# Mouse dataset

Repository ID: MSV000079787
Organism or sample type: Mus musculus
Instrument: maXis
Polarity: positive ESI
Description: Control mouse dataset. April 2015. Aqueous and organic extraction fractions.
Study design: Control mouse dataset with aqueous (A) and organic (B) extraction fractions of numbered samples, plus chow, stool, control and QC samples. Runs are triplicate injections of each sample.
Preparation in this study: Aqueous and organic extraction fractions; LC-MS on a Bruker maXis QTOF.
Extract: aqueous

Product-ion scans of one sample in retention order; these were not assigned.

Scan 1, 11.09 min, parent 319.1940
319.1954   100; 300.2241   6;
279.1883   7; 257.1042   11;
239.1027   6; 223.0211   6;
221.1230   8; 215.1153   6;
204.1150   7; 203.1721   6;
192.9609   7; 186.0570   8;
185.0518   6; 183.0371   6;
182.1577   6; 179.1431   7;
175.0407   6; 173.1264   6;
158.9231   6; 158.0374   8;
153.0182   11; 151.1037   6;
150.1168   7; 149.1308   6;
149.0579   6; 147.1189   6;
140.9275   6; 138.9988   6;
136.9321   11; 133.1018   8;
132.0834   6; 119.0167   6;
110.9738   11; 106.0842   6;
97.9703   6; 95.0855   7

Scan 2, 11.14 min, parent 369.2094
369.2094   100; 361.7382   5;
353.2230   8; 341.2032   5;
339.2058   5; 337.1992   6;
327.2184   10; 323.1892   6;
321.2013   5; 319.1945   8;
315.1186   5; 312.2940   7;
308.9803   5; 289.0877   5;
280.1068   6; 261.2176   5;
261.1266   5; 251.9223   5;
251.0975   8; 250.9377   5;
240.0896   5; 233.1496   5;
233.0876   5; 221.0863   5;
211.0600   5; 199.1527   5;
193.0508   7; 191.0718   4;
189.0282   5; 175.0486   9;
173.1343   7; 158.9935   5;
156.0387   5; 147.0480   5;
125.9643   5; 91.0513   5

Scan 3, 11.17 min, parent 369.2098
369.2079   100; 367.1999   6;
337.2011   7; 332.2693   5;
323.1695   7; 311.2893   9;
309.1447   5; 297.2589   5;
291.1248   8; 279.1267   7;
273.1211   5; 269.1075   9;
268.0681   5; 251.0888   11;
233.0826   10; 229.0747   6;
228.1173   5; 223.0940   5;
212.0738   6; 211.0639   9;
192.9194   5; 158.0259   5;
154.0287   6; 145.1020   5;
145.0277   5; 141.0205   6;
140.0138   15; 139.0203   5;
134.1085   6; 128.9846   14;
123.0131   8; 120.0227   5;
110.9724   18; 103.0135   6;
97.9691   9; 92.0560   5

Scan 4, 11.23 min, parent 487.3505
487.3483   100; 483.1504   6;
478.2721   7; 469.7967   6;
423.1885   12; 410.3259   6;
403.1535   6; 396.1354   6;
381.2970   9; 369.1913   16;
367.1789   7; 362.1471   6;
356.1691   6; 342.3127   8;
341.3047   11; 337.2094   6;
323.1954   6; 322.7100   9;
319.1884   11; 315.1504   6;
287.9485   8; 268.9944   7;
251.9950   7; 240.1027   6;
228.0513   6; 223.0375   9;
210.9731   6; 188.9157   7;
186.1195   8; 185.9485   6;
170.9911   7; 165.0936   7;
148.9973   8; 143.0096   6;
112.9863   7; 112.0911   8

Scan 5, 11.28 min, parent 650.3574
650.3563   93; 578.3521   21;
569.8274   37; 569.3315   50;
558.2745   16; 488.3056   19;
468.2904   100; 467.7873   38;
437.7600   21; 422.0938   17;
404.0864   17; 387.2676   17;
386.7640   25; 377.7721   17;
366.1330   29; 365.0935   19;
363.2210   28; 363.0544   16;
345.2091   65; 311.1646   20;
285.0359   18; 284.0411   23;
282.2804   17; 279.0404   18;
261.0322   25; 242.0306   18;
219.0211   17; 204.0856   24;
201.0051   23; 188.0069   16;
186.0756   41; 184.0751   16;
170.0025   17; 168.0636   20;
144.0629   42; 126.0564   21

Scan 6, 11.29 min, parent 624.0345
624.0338   3; 622.0283   100;
558.0160   5; 541.0097   2;
540.0038   13; 477.9886   5;
475.9920   2; 455.9831   3;
415.9705   2; 413.9773   2;
393.9695   3; 333.9495   1;
331.9532   2; 290.9274   1;
289.9452   1

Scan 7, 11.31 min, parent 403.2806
403.2836   68; 386.2740   50;
385.2700   100; 373.9689   16;
363.2855   15; 357.2253   15;
345.2108   20; 337.1956   14;
336.1502   13; 333.2494   65;
331.2187   24; 319.2026   13;
315.2670   13; 311.9365   13;
290.1817   13; 279.2205   24;
271.0351   13; 263.1027   14;
254.9258   13; 249.0560   12;
240.0486   13; 228.0573   14;
226.0720   13; 222.0325   12;
189.0142   14; 185.0053   13;
178.0022   12; 174.0547   13;
167.0171   14; 161.0249   12;
133.9818   14; 131.9782   14;
126.9557   13; 120.0830   14;
117.9575   13; 115.9606   32

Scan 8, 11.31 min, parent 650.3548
650.3576   100; 578.3314   14;
569.8339   26; 569.3266   32;
566.3923   10; 554.5079   13;
469.3017   10; 468.7986   11;
468.2944   17; 467.7866   47;
458.7781   11; 381.0653   19;
377.7691   10; 366.1391   21;
364.2226   12; 363.2197   29;
363.0578   10; 346.2112   14;
345.2096   85; 311.1696   11;
310.1584   42; 284.0407   12;
279.0363   21; 272.0634   11;
261.0303   33; 240.0771   11;
205.0866   15; 204.0870   18;
203.0474   11; 186.0750   34;
170.9954   10; 170.0000   16;
158.9947   12; 144.0661   23;
138.0548   30; 126.0530   22

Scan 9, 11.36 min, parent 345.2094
345.2074   100; 332.2137   7;
318.1854   9; 313.1947   11;
311.2127   12; 284.3026   7;
283.1219   16; 276.8786   7;
265.1096   7; 263.0930   8;
247.0994   15; 245.0146   8;
240.0986   7; 233.0189   8;
225.1004   7; 222.1630   11;
213.0943   8; 195.0680   7;
191.1241   8; 190.0059   7;
189.0551   7; 183.0746   9;
182.1255   9; 179.1750   7;
175.0538   7; 171.0428   7;
168.0371   9; 167.1045   7;
161.1209   7; 149.0579   7;
145.1020   8; 140.0170   7;
130.9969   7; 116.0617   7;
110.9722   7; 105.0720   7

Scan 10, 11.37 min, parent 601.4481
545.3345   2; 544.3325   3;
543.3375   7; 517.3256   3;
512.2957   2; 511.1161   2;
453.2595   2; 437.3513   2;
367.2259   2; 365.2266   3;
364.2222   8; 363.2208   35;
348.1840   2; 347.2151   8;
346.2119   23; 345.2092   100;
343.7863   2; 343.1927   4;
343.0892   3; 332.2019   3;
330.2442   2; 322.7076   2;
312.1684   2; 301.2116   4;
287.7627   2; 266.9679   2;
187.1064   2; 184.0730   6;
179.0163   2; 174.1334   2;
151.1426   2; 146.9780   2;
146.0674   3; 140.0697   3;
108.8509   2; 104.1046   4

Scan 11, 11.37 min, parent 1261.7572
574.5330   2; 573.5294   4;
572.5215   5; 555.5217   2;
554.5106   3; 528.1942   2;
368.1418   3; 367.1415   17;
366.1395   100; 300.2902   1;
283.2875   1; 206.0885   1;
205.0892   5; 204.0869   51;
187.0820   3; 186.0761   30;
168.0646   4; 145.0677   1;
145.0508   1; 144.0647   6;
138.0549   6; 126.0556   3

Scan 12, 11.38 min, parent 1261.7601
573.5263   4; 572.5202   7;
556.5204   1; 555.5189   2;
554.5126   3; 528.1895   1;
368.1451   5; 367.1409   16;
366.1392   100; 222.0967   1;
205.0895   4; 204.0868   51;
187.0770   3; 186.0768   28;
168.0643   5; 145.0706   2;
144.0658   8; 138.0544   5;
126.0546   3

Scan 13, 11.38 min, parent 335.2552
335.2565   14; 332.2219   18;
331.2157   66; 319.1909   6;
318.1997   6; 314.2073   10;
313.2065   100; 313.0966   6;
296.1970   12; 295.1946   72;
289.1757   7; 279.2316   5;
276.2598   7; 265.7435   6;
251.1228   9; 247.1157   7;
237.1199   6; 234.9063   6;
229.0712   7; 217.1224   8;
210.9777   6; 201.1207   7;
193.1185   6; 184.9972   5;
184.1185   9; 172.9537   9;
171.0041   5; 169.0654   5;
163.0898   7; 155.1002   6;
148.1191   5; 138.0506   6;
135.1177   7; 126.9827   6;
111.1009   6; 95.0163   8

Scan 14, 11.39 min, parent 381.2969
379.2743   8; 360.2444   25;
350.2286   15; 345.2063   9;
333.2365   11; 332.2184   28;
332.0324   7; 331.2159   100;
315.2221   13; 314.2083   47;
313.2034   100; 307.1398   7;
296.1989   33; 295.1928   95;
277.9128   7; 263.0640   7;
257.0880   7; 233.1101   7;
226.0510   8; 223.0897   6;
221.1142   7; 219.1417   6;
211.1427   6; 209.1040   7;
205.0817   7; 197.1245   7;
196.0223   7; 179.0233   7;
178.1695   6; 169.9958   7;
163.1101   7; 139.1166   10;
131.0858   6; 111.0526   7;
99.9899   7; 91.0525   8

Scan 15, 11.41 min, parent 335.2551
335.2556   16; 333.2423   13;
332.2158   11; 331.2163   84;
317.1995   15; 314.2043   27;
313.3307   9; 313.2028   100;
296.1952   28; 295.1932   91;
285.2263   9; 275.2519   18;
262.2513   10; 252.0741   9;
239.2332   11; 219.1383   10;
211.1331   14; 203.1241   10;
197.0789   10; 187.0303   10;
184.0888   12; 181.0261   10;
173.0977   12; 166.1130   11;
148.0586   10; 143.0779   10;
136.9375   10; 133.0962   9;
131.0198   10; 122.0747   12;
119.0873   16; 118.9223   10;
116.9856   15; 111.0736   10;
111.0485   10; 97.9920   10

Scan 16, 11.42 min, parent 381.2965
369.2183   7; 360.2451   19;
345.2049   10; 342.2445   10;
336.2927   8; 335.2057   7;
333.8665   7; 333.2532   11;
332.2206   16; 331.2159   82;
325.3468   7; 314.2101   19;
313.2050   100; 296.1971   18;
296.1210   7; 295.1953   60;
295.1492   8; 283.2267   7;
279.2249   9; 259.8493   7;
259.1664   7; 251.1215   13;
233.1011   7; 225.1080   7;
215.1008   11; 213.0799   7;
208.0579   7; 191.0692   7;
181.1627   8; 181.0555   8;
177.9757   7; 177.0556   8;
171.1187   8; 165.0988   7;
158.9658   7; 119.0829   8

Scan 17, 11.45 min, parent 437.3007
359.2519   7; 349.7419   8;
344.2035   8; 343.4175   9;
315.2140   7; 311.1532   8;
310.1697   8; 289.1046   9;
288.1478   7; 269.1022   8;
266.1665   8; 255.0816   7;
240.1605   9; 193.0771   7;
188.0155   7; 184.0216   17;
182.0653   8; 177.9898   16;
177.0317   7; 172.9825   7;
170.9996   10; 170.0257   7;
169.0253   100; 151.0179   7;
142.0023   7; 141.9577   26;
139.0180   12; 137.1353   8;
133.9657   7; 127.9849   13;
126.0067   7; 114.0019   8;
113.9722   11; 113.0001   85;
97.9670   10; 94.9932   7

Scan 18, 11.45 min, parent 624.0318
624.0328   4; 622.0287   100;
558.0139   4; 541.0092   2;
540.0051   11; 478.9830   2;
477.9910   7; 475.9941   3;
455.9856   3; 415.9717   2;
413.9745   2; 393.9703   3;
369.2087   1; 351.9605   1;
331.9554   2; 289.9427   1

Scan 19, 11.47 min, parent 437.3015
418.8355   9; 369.1990   22;
345.1998   10; 319.1931   10;
313.1996   9; 313.1010   10;
295.2012   13; 288.0532   10;
284.0444   10; 255.1133   12;
232.8732   9; 215.8223   11;
212.1106   12; 196.0167   9;
185.0242   10; 184.0726   10;
184.0216   11; 175.0071   9;
174.0154   10; 172.9746   10;
170.0332   16; 169.9951   10;
169.0269   82; 166.0155   10;
163.9296   10; 163.0186   13;
159.0084   10; 144.9557   9;
142.0088   11; 136.9356   11;
127.9949   10; 116.9855   9;
115.9438   12; 112.9989   100;
106.0453   11; 97.9677   16

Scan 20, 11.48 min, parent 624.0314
624.0297   3; 622.0287   100;
558.0153   6; 541.0075   2;
540.0050   13; 477.9904   5;
475.9956   3; 457.9855   2;
455.9856   3; 415.9717   3;
413.9764   2; 393.9703   3;
351.9599   1; 331.9522   2

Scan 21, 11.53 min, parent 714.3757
642.3551   23; 641.8483   27;
641.6101   13; 641.3527   52;
569.3288   14; 565.9279   17;
561.3267   14; 560.3170   19;
558.2803   15; 521.5078   22;
520.5035   19; 511.5753   13;
459.2874   12; 407.1529   12;
381.0738   13; 376.0602   13;
365.0941   19; 337.2792   15;
336.2189   13; 321.1673   14;
321.0455   14; 319.0451   12;
305.9076   13; 287.1655   12;
282.2775   15; 265.2704   19;
264.3243   12; 264.2654   100;
252.2623   18; 212.0468   14;
204.0862   34; 186.0780   62;
168.0629   24; 144.0673   54;
138.0576   30; 126.0554   27

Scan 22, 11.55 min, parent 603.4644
595.7444   2; 559.3047   3;
543.3284   3; 517.3173   4;
479.3256   2; 398.3698   3;
391.1244   2; 359.2588   5;
358.2366   7; 357.2286   26;
345.2194   4; 341.2240   3;
340.2239   20; 339.2880   2;
339.2198   100; 339.0498   2;
337.2028   4; 330.2070   2;
325.1963   4; 323.2135   3;
322.2130   16; 322.0008   2;
321.2091   71; 320.2120   2;
305.2332   4; 250.0871   2;
244.0373   2; 239.2315   2;
207.9919   2; 184.0766   4;
178.1322   2; 161.9986   2;
135.1157   2; 130.9376   2;
107.0848   2; 76.9063   3

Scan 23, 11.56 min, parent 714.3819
712.4183   14; 712.3409   17;
711.4146   19; 682.5514   15;
642.8831   13; 642.3535   16;
641.8482   38; 641.3519   33;
560.8331   18; 560.3261   14;
521.5016   17; 520.5037   36;
502.4895   37; 479.2869   20;
459.2936   17; 442.2263   14;
366.1346   13; 365.1015   12;
359.1573   14; 312.1437   12;
302.0474   17; 282.2766   53;
265.2737   33; 264.2689   69;
252.2679   19; 213.0070   13;
205.0887   27; 204.0874   100;
186.0737   58; 184.0706   15;
168.0670   25; 145.0564   20;
144.0677   42; 138.0529   17;
127.0386   13; 126.0530   40

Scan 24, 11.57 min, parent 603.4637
603.4549   1; 583.2733   1;
553.3481   1; 517.3199   3;
511.0037   1; 481.2448   1;
461.8416   1; 423.3749   1;
391.1325   1; 380.2515   2;
373.2711   1; 358.2375   5;
357.2310   29; 342.2217   2;
341.2282   4; 340.3380   1;
340.2224   19; 339.2204   100;
339.0667   1; 338.2186   1;
337.1989   3; 326.2861   2;
325.2013   2; 323.2162   2;
322.2119   16; 321.2089   63;
320.1743   1; 319.1871   2;
305.2241   1; 257.1677   1;
244.1027   1; 236.9881   1;
232.2630   1; 230.2867   1;
135.1129   2; 104.1065   3

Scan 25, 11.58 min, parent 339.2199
339.2204   100; 322.2172   11;
321.2084   57; 311.1952   9;
283.2767   10; 280.0835   9;
275.1097   9; 271.0874   10;
265.0690   10; 240.8487   13;
237.1198   11; 237.0371   10;
227.1324   11; 215.0306   9;
199.0207   11; 194.1293   9;
189.0151   13; 185.0079   17;
183.0156   10; 181.0420   12;
179.0152   9; 174.9959   10;
173.0243   12; 169.0324   10;
164.9939   10; 157.9870   10;
156.9621   10; 154.9985   10;
154.9440   12; 153.0215   10;
141.0012   11; 140.9889   9;
139.0015   9; 124.9900   18;
110.1003   9; 107.0909   9

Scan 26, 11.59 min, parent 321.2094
321.2087   100; 306.1603   9;
301.1620   14; 287.1477   14;
283.1562   9; 273.1361   11;
261.1437   9; 251.0734   10;
243.1512   10; 223.1133   10;
223.0925   9; 194.0434   10;
191.1815   9; 181.0501   9;
179.1138   19; 177.1610   9;
169.0552   11; 167.0351   11;
163.1472   26; 161.0603   11;
160.8457   11; 153.1284   10;
150.1290   10; 149.0798   11;
139.1060   10; 135.1159   16;
135.0598   10; 121.1005   11;
118.9222   10; 115.9803   11;
111.1156   18; 109.0982   17;
107.0870   14; 97.0625   11;
95.0864   10; 91.0544   10

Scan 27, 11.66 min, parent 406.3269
406.3224   6; 396.9595   4;
390.2316   4; 386.0911   3;
372.2222   3; 371.2292   6;
363.2499   8; 361.2386   4;
360.3276   8; 360.2596   3;
360.1425   4; 358.2344   13;
357.2346   22; 345.2324   4;
341.2349   4; 340.2245   23;
339.3550   3; 339.2184   100;
327.2217   4; 323.1948   3;
322.2114   11; 321.2099   67;
295.1900   3; 246.0780   4;
241.0680   3; 237.0570   3;
215.0959   6; 211.9770   4;
209.1212   3; 191.1818   3;
178.8821   3; 175.1170   4;
156.0086   3; 153.0153   3;
132.9677   3; 97.9703   4

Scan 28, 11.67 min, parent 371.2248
371.2265   100; 353.9585   20;
341.2294   14; 339.2271   14;
332.2137   13; 321.2101   12;
288.9760   14; 280.0038   14;
273.1219   14; 269.9320   12;
257.1198   12; 244.0965   14;
243.8416   13; 239.0952   12;
238.0831   12; 229.9305   20;
227.9250   12; 219.0103   14;
198.0672   12; 195.0712   13;
191.1984   13; 162.1406   13;
158.9953   25; 157.0195   12;
147.1169   30; 138.9969   12;
128.9797   13; 124.0905   13;
110.9771   12; 98.9755   31;
91.0543   12

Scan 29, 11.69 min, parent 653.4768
582.3845   5; 562.3449   4;
512.7012   5; 439.1307   5;
411.2334   5; 397.2610   5;
390.2346   7; 389.2365   31;
381.0252   5; 379.9683   7;
373.2231   14; 372.4346   5;
372.2272   55; 371.2239   100;
366.1367   5; 323.0425   4;
284.2355   5; 282.2794   4;
281.0016   5; 280.0288   5;
278.9979   4; 264.2662   7;
251.0607   4; 232.9710   4;
230.0421   4; 204.0863   14;
197.1328   4; 187.0824   4;
186.0724   8; 144.0660   4;
140.0571   4; 138.0545   12;
121.1031   5; 96.0922   4;
62.9928   4; 47.0206   5

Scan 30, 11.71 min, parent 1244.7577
1226.7139   1; 1225.7527   1;
1225.7129   2; 1063.7029   1;
878.6139   1; 862.6229   2;
861.5909   1; 860.6039   3;
698.5551   2; 698.5437   2;
652.3112   1; 642.8865   2;
538.5096   1; 537.5030   4;
536.5011   7; 527.4744   1;
519.4904   2; 518.4868   6;
506.4886   1; 368.1458   4;
367.1439   20; 366.1392   100;
273.2513   1; 264.2673   4;
205.0903   5; 204.0874   56;
188.0807   2; 187.0813   3;
186.0760   32; 168.0659   5;
163.0665   1; 144.0654   7;
139.0607   3; 138.0547   6;
127.0551   2; 126.0538   6

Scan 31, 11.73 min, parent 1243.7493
1226.7483   2; 1225.7419   2;
860.6026   2; 818.0889   1;
746.2515   1; 698.5597   2;
687.8395   1; 538.5098   2;
537.5016   6; 536.4994   11;
528.1950   2; 521.5187   2;
520.5052   2; 519.5000   3;
518.4910   5; 507.4927   1;
506.4910   2; 368.1440   4;
367.1428   19; 366.1390   100;
264.2689   5; 252.2641   2;
222.0957   2; 205.0910   8;
204.0859   58; 201.1423   2;
187.0815   2; 186.0760   31;
168.0654   5; 163.0612   1;
145.0717   2; 144.0655   4;
138.0557   5; 126.0558   6;
114.0529   1; 98.0570   2

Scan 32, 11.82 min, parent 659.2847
659.2849   100; 652.8100   12;
641.9232   12; 562.8032   10;
503.4070   12; 502.4921   11;
498.2628   10; 492.7739   10;
475.7990   13; 417.0943   10;
415.0564   13; 393.0165   11;
391.1608   10; 372.9063   10;
367.2325   11; 365.2365   24;
348.2252   11; 347.2224   13;
343.1888   11; 342.1391   12;
337.1836   11; 319.2053   10;
296.9745   12; 290.0805   10;
286.0336   10; 279.0372   13;
187.1038   12; 186.9568   10;
186.0770   10; 178.0985   24;
177.0133   10; 172.1147   10;
171.0929   10; 141.9857   10;
130.0988   10; 104.1053   10

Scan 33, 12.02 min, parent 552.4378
550.4146   27; 532.4164   23;
511.3909   11; 510.3934   14;
509.3967   15; 497.2502   10;
477.3884   14; 476.3847   18;
470.2757   9; 466.2361   10;
463.2800   9; 421.7323   10;
402.9417   9; 402.7300   11;
397.4235   19; 396.4147   34;
379.4073   28; 378.4078   100;
377.1866   9; 376.8828   10;
357.8349   9; 353.2679   9;
321.6954   10; 286.1581   9;
282.1591   9; 266.1525   11;
246.8623   9; 226.9466   10;
211.0916   9; 203.0247   9;
198.0561   9; 155.0080   8;
142.0268   15; 126.1252   9;
98.9827   24; 91.0563   10

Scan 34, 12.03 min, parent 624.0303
624.0312   3; 622.0285   100;
558.0154   5; 541.0091   3;
540.0060   13; 477.9889   5;
475.9931   4; 457.9819   1;
455.9898   3; 415.9720   2;
413.9778   2; 393.9673   3;
333.9548   1; 331.9534   2;
289.9440   1; 274.9330   1

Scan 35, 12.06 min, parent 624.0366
624.0325   3; 622.0290   100;
558.0155   5; 541.0065   2;
540.0059   14; 478.9903   2;
477.9899   6; 475.9933   3;
457.9816   1; 455.9874   3;
415.9699   2; 413.9745   2;
395.9636   1; 393.9718   3;
353.9543   1; 351.9564   1;
331.9531   2; 309.9552   1;
290.9267   1; 125.9917   1

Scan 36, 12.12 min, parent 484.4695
484.4701   24; 467.4616   19;
446.1820   14; 377.7720   12;
341.3066   42; 339.8311   13;
337.2202   12; 325.2374   17;
324.2628   16; 316.0237   14;
305.7460   12; 301.2899   27;
300.2899   100; 283.7962   14;
283.2841   27; 282.2777   68;
270.2820   26; 252.2735   13;
236.2290   12; 228.2298   37;
212.1309   14; 200.1538   12;
191.1070   34; 189.9785   12;
187.9823   14; 185.0161   14;
184.8105   16; 171.1056   14;
163.9551   12; 154.9639   12;
151.9920   14; 131.9577   17;
128.0614   13; 126.0134   12;
111.1072   13; 97.1231   13

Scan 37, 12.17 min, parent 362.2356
360.2636   5; 359.2458   12;
342.2394   8; 341.2347   11;
323.2271   9; 270.0235   4;
264.2664   4; 214.1297   4;
214.1006   4; 200.1112   7;
200.0101   4; 199.1048   6;
193.1080   7; 191.1089   100;
184.0996   8; 179.0392   4;
175.0934   11; 172.1275   5;
170.0787   4; 169.0965   5;
167.0273   4; 159.0157   4;
157.0718   4; 143.0799   5;
141.0504   4; 139.0602   5;
139.0072   4; 133.0981   4;
133.0756   4; 131.0867   8;
121.0948   4; 119.0839   4;
117.0199   4; 105.0694   7;
105.0046   6; 91.0528   4

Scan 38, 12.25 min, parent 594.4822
594.4808   83; 541.3447   12;
435.8004   12; 425.3895   11;
424.3271   12; 423.9951   12;
421.3397   13; 416.1960   11;
412.3793   14; 411.3867   53;
384.1837   11; 373.3017   11;
370.7644   12; 370.2511   14;
338.3465   12; 266.9613   12;
250.0336   13; 241.0525   11;
230.8970   12; 228.1713   14;
199.9944   10; 185.0658   14;
184.1104   11; 184.0720   94;
171.1133   10; 167.0504   14;
155.0101   22; 142.9411   25;
137.1300   11; 129.1243   11;
124.9985   33; 122.0921   11;
112.1100   10; 105.1077   17;
104.1058   100; 103.0519   12

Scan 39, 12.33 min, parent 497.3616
491.2190   4; 425.8121   3;
371.2763   4; 370.2469   4;
352.2992   4; 343.1920   5;
313.2696   4; 261.1690   5;
258.1093   6; 197.1118   3;
190.1137   6; 188.1136   100;
185.1322   5; 184.0725   47;
182.1070   3; 181.1028   11;
180.1092   3; 179.1078   56;
179.0736   3; 175.1511   4;
174.0912   4; 172.1000   10;
163.0929   7; 160.0841   3;
160.0589   4; 153.0717   4;
138.0871   3; 137.1329   3;
135.0804   4; 134.1037   3;
133.0961   4; 132.0969   3;
122.1052   5; 121.1017   5;
105.0707   4; 104.1057   15

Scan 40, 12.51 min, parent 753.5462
753.5505   26; 741.1386   3;
708.7116   3; 674.0342   4;
673.0253   13; 672.5217   8;
610.4258   3; 593.4873   3;
591.5035   4; 577.5054   3;
576.4882   4; 555.5125   4;
554.5093   7; 545.4135   3;
503.3217   4; 502.3476   3;
416.1956   5; 415.2289   4;
414.2130   4; 396.2433   11;
395.7748   6; 377.7565   4;
355.2288   5; 355.2019   3;
354.2290   7; 336.2187   4;
325.1743   3; 318.2988   6;
282.2743   4; 264.2729   3;
263.0865   3; 185.0751   10;
184.0731   100; 167.1070   3;
147.1131   5; 144.0133   5
